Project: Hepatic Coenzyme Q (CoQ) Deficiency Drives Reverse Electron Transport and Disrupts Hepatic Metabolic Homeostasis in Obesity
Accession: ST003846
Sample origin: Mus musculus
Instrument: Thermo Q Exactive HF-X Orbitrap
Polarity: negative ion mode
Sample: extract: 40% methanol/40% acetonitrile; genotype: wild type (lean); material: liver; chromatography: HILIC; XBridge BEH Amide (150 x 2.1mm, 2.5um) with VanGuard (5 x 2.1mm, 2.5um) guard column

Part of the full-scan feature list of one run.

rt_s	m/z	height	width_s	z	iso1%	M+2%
355	454.918	2.2e5	5	-	-	-
355	410.910	2.0e5	6	-	-	-
355	452.901	2.0e5	6	-	-	-
356	336.971	1.5e6	7	1	8	13
356	434.948	1.1e6	7	1	10	22
356	314.980	7.9e5	10	1	9	7
356	238.994	7.5e5	9	1	10	8
356	412.957	6.1e5	7	1	8	15
356	532.925	5.6e5	7	1	12	21
356	510.934	4.2e5	6	1	11	-
356	630.902	3.2e5	6	1	15	29
359	119.017	1.0e6	5	-	-	-
359	180.957	8.7e5	5	1	4	42
359	147.947	4.8e5	7	-	-	-
359	179.038	4.5e5	5	-	-	-
359	103.957	2.8e5	7	-	-	-
359	136.967	2.5e5	5	-	-	-
359	149.945	2.4e5	7	-	-	-
361	135.030	3.2e6	8	1	4	1
361	123.902	7.7e5	19	-	-	-
361	89.024	5.4e5	24	1	3	-
361	125.900	2.9e5	17	-	-	-
364	94.981	7.9e5	17	-	-	-
364	223.799	2.6e5	15	-	-	-
364	221.801	2.3e5	15	-	-	-
370	108.013	5.0e5	7	-	-	-
372	174.993	5.3e5	20	1	4	-
373	98.972	1.0e6	9	-	-	-
373	88.040	8.0e5	6	-	-	-
373	232.764	7.3e5	12	-	-	-
373	130.062	4.7e5	6	1	5	-
373	230.766	4.5e5	12	-	-	-
373	234.762	4.4e5	12	-	-	-
373	245.845	4.0e5	19	1	4	104
373	212.066	2.6e5	8	-	-	-
373	176.949	2.0e5	6	-	-	-
375	172.958	8.1e5	17	-	-	-
375	116.929	4.8e5	15	-	-	-
376	96.976	6.8e5	10	-	-	-
377	245.043	1.2e6	9	1	6	-
